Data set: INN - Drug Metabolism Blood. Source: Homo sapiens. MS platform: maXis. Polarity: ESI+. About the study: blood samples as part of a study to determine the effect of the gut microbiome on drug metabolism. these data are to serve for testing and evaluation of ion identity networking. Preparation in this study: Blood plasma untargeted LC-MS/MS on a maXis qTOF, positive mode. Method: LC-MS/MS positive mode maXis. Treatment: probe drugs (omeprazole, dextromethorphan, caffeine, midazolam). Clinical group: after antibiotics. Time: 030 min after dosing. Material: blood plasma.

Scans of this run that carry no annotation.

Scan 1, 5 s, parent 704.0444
peak 644.0131 100
peak 645.0180 15
peak 685.9783 6

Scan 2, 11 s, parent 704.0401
peak 644.0110 100
peak 645.0162 14

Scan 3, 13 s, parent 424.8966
peak 96.9218 6
peak 112.8931 6
peak 191.0418 7
peak 191.0733 6
peak 199.9910 11
peak 218.9203 9
peak 220.9423 7
peak 226.9488 14
peak 268.0097 7
peak 288.9303 7
peak 323.0192 8
peak 337.0402 8
peak 381.0248 100
peak 382.0327 15

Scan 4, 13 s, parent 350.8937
peak 90.9767 69
peak 96.9216 85
peak 98.9196 84
peak 104.9926 48
peak 158.9636 58
peak 180.9084 33
peak 203.0513 33
peak 211.0333 37
peak 216.9211 100
peak 224.8694 34
peak 226.9505 63
peak 233.0834 37
peak 244.8706 34
peak 283.0304 47

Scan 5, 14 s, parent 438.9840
peak 80.9487 12
peak 203.0539 5
peak 256.8161 4
peak 261.0484 6
peak 381.0187 22
peak 396.9939 6
peak 403.0082 100
peak 404.0127 18
peak 438.9874 4

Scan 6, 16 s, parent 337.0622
peak 132.0023 2
peak 138.0536 2
peak 146.0176 2
peak 175.0458 2
peak 203.0768 7
peak 204.0252 13
peak 217.0517 1
peak 221.0892 1
peak 233.0507 2
peak 235.0696 1
peak 247.0672 3
peak 279.0566 8
peak 293.0751 2
peak 337.0624 100

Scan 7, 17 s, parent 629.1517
peak 315.0806 15
peak 337.0623 100
peak 338.0647 12
peak 629.1506 7

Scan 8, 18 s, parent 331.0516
peak 186.0044 3
peak 199.0731 4
peak 201.0557 3
peak 207.0439 4
peak 225.0571 12
peak 231.0642 5
peak 243.0670 12
peak 269.0521 5
peak 270.0484 4
peak 287.0532 22
peak 288.0609 6
peak 289.0489 3
peak 305.0665 17
peak 331.0528 100

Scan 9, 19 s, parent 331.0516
peak 155.0531 3
peak 168.0375 3
peak 172.0267 4
peak 181.0706 3
peak 201.0574 5
peak 225.0533 5
peak 231.0670 3
peak 243.0679 8
peak 245.0582 4
peak 269.0446 7
peak 287.0571 15
peak 305.0695 15
peak 306.0644 5
peak 331.0529 100

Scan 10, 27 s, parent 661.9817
peak 141.9479 18
peak 171.8551 8
peak 203.0552 10
peak 277.0059 15
peak 315.0876 100
peak 375.0076 9
peak 378.0594 8
peak 502.0203 9
peak 514.9076 7
peak 546.9812 9
peak 557.9820 9
peak 622.0364 68
peak 659.9848 41
peak 660.3248 10

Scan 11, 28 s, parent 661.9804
peak 315.0821 73
peak 316.0865 17
peak 317.1064 14
peak 331.0464 9
peak 368.9948 8
peak 477.9638 9
peak 498.9250 10
peak 538.0502 12
peak 546.0476 10
peak 597.4954 14
peak 614.8569 17
peak 622.0334 100
peak 647.0920 10
peak 659.9841 28

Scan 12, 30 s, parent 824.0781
peak 203.0526 29
peak 204.0650 12
peak 246.0726 11
peak 257.0753 17
peak 315.0833 21
peak 316.0831 30
peak 599.0100 11
peak 644.0096 100
peak 645.0349 11
peak 649.3246 13
peak 652.9308 10
peak 687.0482 9
peak 692.9365 12
peak 720.0168 11

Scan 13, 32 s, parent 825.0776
peak 192.0645 10
peak 203.0531 35
peak 315.0848 32
peak 542.4407 9
peak 601.0138 11
peak 603.0106 9
peak 633.4813 7
peak 642.8971 8
peak 644.0118 100
peak 674.9033 11
peak 702.9764 6
peak 706.9429 9
peak 781.0533 7
peak 785.8660 8

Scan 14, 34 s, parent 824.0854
peak 203.0489 36
peak 219.0324 6
peak 315.0802 17
peak 403.0062 9
peak 471.0001 7
peak 482.8584 8
peak 529.9102 8
peak 585.6951 8
peak 642.9222 6
peak 644.0120 100
peak 645.0136 7
peak 646.0089 8
peak 667.8541 8
peak 721.9047 8

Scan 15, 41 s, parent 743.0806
peak 166.0644 8
peak 481.8935 6
peak 523.7577 6
peak 540.8925 5
peak 541.4451 7
peak 550.9152 8
peak 563.8287 5
peak 624.4558 7
peak 629.9924 14
peak 641.9942 9
peak 643.9376 13
peak 644.0090 100
peak 661.8383 7
peak 665.6802 7

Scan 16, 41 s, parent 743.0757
peak 122.0538 10
peak 123.0541 6
peak 124.0362 5
peak 284.8643 7
peak 295.1203 5
peak 310.1312 6
peak 376.0134 5
peak 404.9378 5
peak 459.9150 6
peak 576.9293 5
peak 644.0145 100
peak 645.0073 15
peak 689.9509 6
peak 692.4285 5

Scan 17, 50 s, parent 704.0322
peak 551.0121 4
peak 644.0112 100
peak 645.0078 26

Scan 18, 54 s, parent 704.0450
peak 644.0138 100
peak 645.0118 16

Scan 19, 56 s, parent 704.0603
peak 84.0578 4
peak 220.9397 4
peak 226.0834 4
peak 507.8936 4
peak 584.9265 4
peak 643.8942 6
peak 644.0092 100
peak 644.9622 7
peak 645.0112 17
peak 704.0627 4

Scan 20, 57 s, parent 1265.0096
peak 600.8054 6
peak 642.6225 7
peak 644.0164 100
peak 645.0078 25
peak 645.4106 6
peak 645.8806 6
peak 761.2281 14
peak 832.7538 7
peak 857.7715 13
peak 912.6906 6
peak 1054.5629 9
peak 1129.2423 9
peak 1180.5980 6
peak 1240.6537 6

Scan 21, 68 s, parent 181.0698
peak 112.9558 4
peak 113.9626 3
peak 138.0467 2
peak 138.0654 12
peak 138.0901 6
peak 139.9659 3
peak 141.9607 7
peak 155.0420 3
peak 157.9788 3
peak 159.9416 2
peak 159.9726 3
peak 163.0622 2
peak 181.0724 100

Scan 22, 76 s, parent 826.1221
peak 188.0693 12
peak 205.1012 22
peak 540.0157 6
peak 622.0290 100
peak 623.0237 11
peak 644.0171 17

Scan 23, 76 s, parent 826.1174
peak 188.0766 21
peak 205.0953 30
peak 206.0978 4
peak 539.9992 5
peak 622.0263 100
peak 622.6335 6
peak 623.0258 25

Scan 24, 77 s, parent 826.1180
peak 188.0723 26
peak 189.0709 4
peak 205.0988 32
peak 206.0331 4
peak 622.0276 100
peak 623.0298 19
peak 644.0005 6

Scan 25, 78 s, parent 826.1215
peak 188.0717 10
peak 189.0772 7
peak 205.0972 40
peak 206.1053 11
peak 622.0292 100
peak 623.0258 11
peak 624.0314 5

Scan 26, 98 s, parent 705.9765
peak 644.0129 100
peak 645.0169 18

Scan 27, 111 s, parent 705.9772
peak 84.0822 4
peak 644.0125 100
peak 645.0175 16
peak 646.0269 6
peak 705.9851 13

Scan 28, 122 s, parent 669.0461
peak 251.0201 10
peak 269.9409 6
peak 353.1587 7
peak 448.6937 6
peak 457.9591 6
peak 510.2429 6
peak 536.8951 6
peak 540.0153 7
peak 607.7772 7
peak 622.0285 100
peak 623.0244 24
peak 642.7530 6
peak 659.3268 6
peak 669.0499 11

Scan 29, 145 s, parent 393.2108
peak 82.9463 4
peak 217.0444 3
peak 218.0536 3
peak 235.0004 4
peak 238.9123 3
peak 311.9192 4
peak 316.9381 3
peak 331.2578 3
peak 347.1942 4
peak 351.0057 3
peak 352.9343 3
peak 355.2515 3
peak 378.3441 3
peak 393.2103 100

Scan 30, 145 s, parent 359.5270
peak 98.0595 17
peak 120.0809 100
peak 175.1228 23
peak 200.1132 14
peak 210.1245 26
peak 217.1348 35
peak 232.9850 14
peak 247.9333 15
peak 254.1586 61
peak 272.1600 29
peak 307.1648 15
peak 322.1891 21
peak 337.1905 20
peak 355.1896 26

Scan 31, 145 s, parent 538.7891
peak 175.1167 14
peak 182.0871 12
peak 290.9002 13
peak 293.1813 11
peak 354.6597 11
peak 381.6513 12
peak 398.9012 12
peak 452.9408 11
peak 463.2488 11
peak 530.2748 12
peak 536.1278 17
peak 536.3065 27
peak 536.9600 11
peak 538.7856 100

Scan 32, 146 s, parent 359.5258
peak 86.0591 28
peak 120.0809 100
peak 121.0819 22
peak 170.1099 16
peak 175.1189 48
peak 195.1125 18
peak 210.1243 98
peak 217.1341 20
peak 254.1635 46
peak 255.1599 18
peak 290.1507 20
peak 322.1875 18
peak 353.8583 30
peak 355.2006 21

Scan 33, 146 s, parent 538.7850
peak 193.1218 8
peak 207.0892 9
peak 232.9910 10
peak 305.1634 8
peak 306.1649 8
peak 342.0822 8
peak 343.0615 10
peak 344.0764 15
peak 353.0383 7
peak 359.1921 9
peak 402.2296 10
peak 496.9094 9
peak 529.8854 11
peak 538.7862 100

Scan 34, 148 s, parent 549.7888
peak 110.0733 16
peak 159.0909 11
peak 175.1182 18
peak 183.1486 8
peak 278.1364 8
peak 322.1253 9
peak 324.1466 18
peak 393.1104 9
peak 399.0036 9
peak 403.9688 9
peak 471.2148 10
peak 508.9471 8
peak 521.8761 10
peak 549.7842 100

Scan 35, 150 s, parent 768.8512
peak 187.0680 22
peak 232.9849 20
peak 460.1648 28
peak 461.1746 19
peak 575.2911 21
peak 645.3293 45
peak 675.8270 23
peak 739.8783 19
peak 743.7922 21
peak 747.9853 20
peak 759.8403 29
peak 765.3627 21
peak 766.0579 22
peak 768.8447 100

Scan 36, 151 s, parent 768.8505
peak 226.0827 11
peak 273.1133 9
peak 320.1253 9
peak 331.1163 9
peak 387.2265 12
peak 440.1838 16
peak 530.7977 11
peak 574.3069 12
peak 575.2966 9
peak 645.3328 10
peak 726.4028 9
peak 754.1692 10
peak 758.4147 19
peak 768.8489 100

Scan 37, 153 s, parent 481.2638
peak 86.0967 4
peak 181.0165 5
peak 190.0602 4
peak 232.9773 4
peak 240.0261 3
peak 340.8646 4
peak 355.1659 3
peak 406.2589 3
peak 422.1863 3
peak 427.1815 3
peak 434.2575 5
peak 436.9845 4
peak 461.2842 4
peak 481.2623 100

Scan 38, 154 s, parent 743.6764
peak 240.1331 6
peak 268.1311 6
peak 497.2091 8
peak 498.1944 8
peak 578.3024 8
peak 624.3421 6
peak 644.0128 7
peak 680.3497 12
peak 680.8482 12
peak 681.3601 11
peak 737.6683 8
peak 738.3318 7
peak 738.6685 10
peak 743.6732 100

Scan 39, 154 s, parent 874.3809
peak 156.0818 18
peak 157.0786 11
peak 369.1997 20
peak 382.1855 13
peak 428.1570 10
peak 433.1949 11
peak 540.1672 10
peak 644.0059 11
peak 652.8809 12
peak 684.8439 10
peak 694.6270 13
peak 731.8012 10
peak 776.3712 10
peak 874.3713 100

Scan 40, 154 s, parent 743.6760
peak 213.0495 4
peak 240.1358 8
peak 268.1270 5
peak 337.1419 4
peak 344.1293 4
peak 497.1954 4
peak 644.0133 4
peak 680.3473 15
peak 680.8494 9
peak 737.6592 7
peak 738.0096 5
peak 738.3404 4
peak 738.6757 4
peak 743.6766 100

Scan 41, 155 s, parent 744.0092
peak 183.1480 14
peak 185.0556 17
peak 344.1809 29
peak 354.1730 10
peak 382.1696 24
peak 497.2169 13
peak 552.2699 12
peak 644.0070 11
peak 680.3665 18
peak 705.9819 15
peak 737.6885 14
peak 738.0020 10
peak 738.0550 15
peak 744.0063 100

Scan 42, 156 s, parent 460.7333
peak 120.0822 10
peak 254.1625 13
peak 263.0943 10
peak 263.1408 100
peak 264.1422 9
peak 329.6749 13
peak 350.1772 12
peak 361.1981 8
peak 364.1979 7
peak 378.1913 11
peak 378.6952 14
peak 411.0186 7
peak 424.2352 12
peak 460.7325 32

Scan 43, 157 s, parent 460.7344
peak 157.0979 7
peak 217.1344 6
peak 254.1620 13
peak 263.1403 100
peak 264.1432 22
peak 329.6655 7
peak 350.1729 8
peak 364.1966 10
peak 364.6992 5
peak 378.2055 10
peak 378.6969 8
peak 451.7320 11
peak 452.2314 9
peak 460.7371 23

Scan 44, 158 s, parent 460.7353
peak 185.0899 8
peak 254.1687 9
peak 258.0688 7
peak 263.1411 100
peak 264.1437 19
peak 265.1458 14
peak 320.6672 12
peak 329.6786 7
peak 350.1683 9
peak 351.1709 7
peak 364.1997 11
peak 369.1957 9
peak 424.2369 7
peak 460.7376 12

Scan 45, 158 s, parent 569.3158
peak 264.8775 6
peak 300.8849 7
peak 326.2947 8
peak 379.6843 8
peak 396.4730 15
peak 432.8239 7
peak 442.0406 6
peak 458.8508 6
peak 476.9839 9
peak 513.2531 7
peak 518.7526 6
peak 550.6765 8
peak 550.7966 6
peak 569.3132 100

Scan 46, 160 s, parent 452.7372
peak 120.0794 7
peak 239.0897 6
peak 254.1590 8
peak 263.1414 100
peak 264.1494 18
peak 274.1543 6
peak 321.6741 11
peak 322.1779 10
peak 350.1746 9
peak 351.1838 6
peak 356.2076 10
peak 370.1960 19
peak 408.2307 8
peak 443.7285 9

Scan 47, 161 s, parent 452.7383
peak 120.0799 13
peak 157.0976 8
peak 210.1522 11
peak 263.1404 100
peak 264.1402 15
peak 312.6673 8
peak 321.6662 14
peak 336.2263 9
peak 361.7012 7
peak 370.2027 20
peak 435.3373 11
peak 443.7306 8
peak 444.2385 8
peak 452.7346 22

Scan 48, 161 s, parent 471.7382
peak 86.0963 100
peak 87.0973 13
peak 132.1019 26
peak 164.1296 14
peak 169.0755 21
peak 325.1570 15
peak 381.2910 19
peak 406.1913 17
peak 413.0981 16
peak 435.1760 19
peak 453.3531 14
peak 456.1905 15
peak 456.7112 32
peak 470.0012 13

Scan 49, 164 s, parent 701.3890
peak 139.0434 4
peak 644.0137 100
peak 645.0026 9
peak 701.3929 52

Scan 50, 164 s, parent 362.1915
peak 146.0481 12
peak 158.9286 9
peak 164.0354 10
peak 168.8627 13
peak 177.0340 10
peak 182.9981 7
peak 191.0674 13
peak 232.9174 8
peak 258.9380 8
peak 281.2407 7
peak 292.0034 8
peak 352.6860 9
peak 358.9338 6
peak 362.1898 100

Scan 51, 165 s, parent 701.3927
peak 217.0621 5
peak 404.9070 4
peak 644.0114 100
peak 645.0118 11
peak 701.3940 40

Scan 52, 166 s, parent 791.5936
peak 170.0170 20
peak 263.1363 31
peak 266.1518 18
peak 310.1396 37
peak 311.1355 51
peak 393.1945 20
peak 401.9606 23
peak 464.1148 20
peak 527.7545 35
peak 654.2903 27
peak 683.3893 28
peak 705.3433 18
peak 707.8699 18
peak 791.5942 100

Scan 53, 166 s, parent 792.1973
peak 155.0793 23
peak 202.1074 14
peak 263.1400 21
peak 273.9580 14
peak 277.0869 18
peak 310.1284 15
peak 380.9353 16
peak 492.2264 14
peak 577.2827 21
peak 608.9001 15
peak 718.3925 13
peak 733.0740 16
peak 742.3876 24
peak 792.2002 100

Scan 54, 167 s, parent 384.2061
peak 90.9781 7
peak 109.0637 10
peak 169.0929 7
peak 171.0390 8
peak 180.9368 11
peak 232.1383 10
peak 240.8857 8
peak 256.1023 7
peak 306.8383 7
peak 309.1102 9
peak 322.9335 7
peak 334.9589 8
peak 354.0034 7
peak 384.2079 100

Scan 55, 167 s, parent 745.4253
peak 124.0440 15
peak 204.0842 15
peak 216.1032 9
peak 264.0604 12
peak 285.9455 9
peak 408.1776 11
peak 466.8900 11
peak 562.0921 12
peak 579.3083 9
peak 587.1187 12
peak 630.8400 10
peak 644.0085 18
peak 705.9929 10
peak 745.4202 100

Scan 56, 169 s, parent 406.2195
peak 117.0167 8
peak 124.1115 8
peak 205.0930 7
peak 240.0944 8
peak 265.1260 9
peak 267.0765 6
peak 283.0999 8
peak 290.9416 9
peak 291.0281 7
peak 315.9833 8
peak 353.1903 6
peak 395.6793 8
peak 397.0361 9
peak 406.2215 100

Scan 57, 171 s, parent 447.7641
peak 81.0324 72
peak 143.0811 66
peak 144.0837 96
peak 168.8579 64
peak 175.0963 74
peak 188.1048 64
peak 231.1257 100
peak 240.9159 98
peak 243.1207 80
peak 250.0705 62
peak 260.0615 62
peak 275.0830 62
peak 402.0416 66
peak 445.1927 72

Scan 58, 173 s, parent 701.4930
peak 90.9744 9
peak 284.1136 10
peak 350.9904 7
peak 399.8920 10
peak 460.2332 7
peak 474.7718 7
peak 492.2586 7
peak 550.9096 9
peak 567.6827 9
peak 644.0085 64
peak 645.0059 7
peak 646.0178 7
peak 698.4930 8
peak 701.4933 100

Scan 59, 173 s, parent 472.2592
peak 82.9440 7
peak 89.0599 7
peak 117.9998 5
peak 181.0674 8
peak 260.1558 5
peak 297.1203 5
peak 352.7946 6
peak 403.7623 6
peak 410.0062 8
peak 422.9890 6
peak 448.8789 5
peak 465.0704 5
peak 469.7487 5
peak 472.2573 100

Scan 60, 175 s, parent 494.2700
peak 93.0739 11
peak 144.0774 10
peak 155.0161 10
peak 175.0019 8
peak 177.1144 15
peak 232.1255 12
peak 281.2260 9
peak 334.9400 9
peak 408.9778 9
peak 431.0417 12
peak 449.9355 11
peak 478.2574 10
peak 479.2715 9
peak 494.2710 100
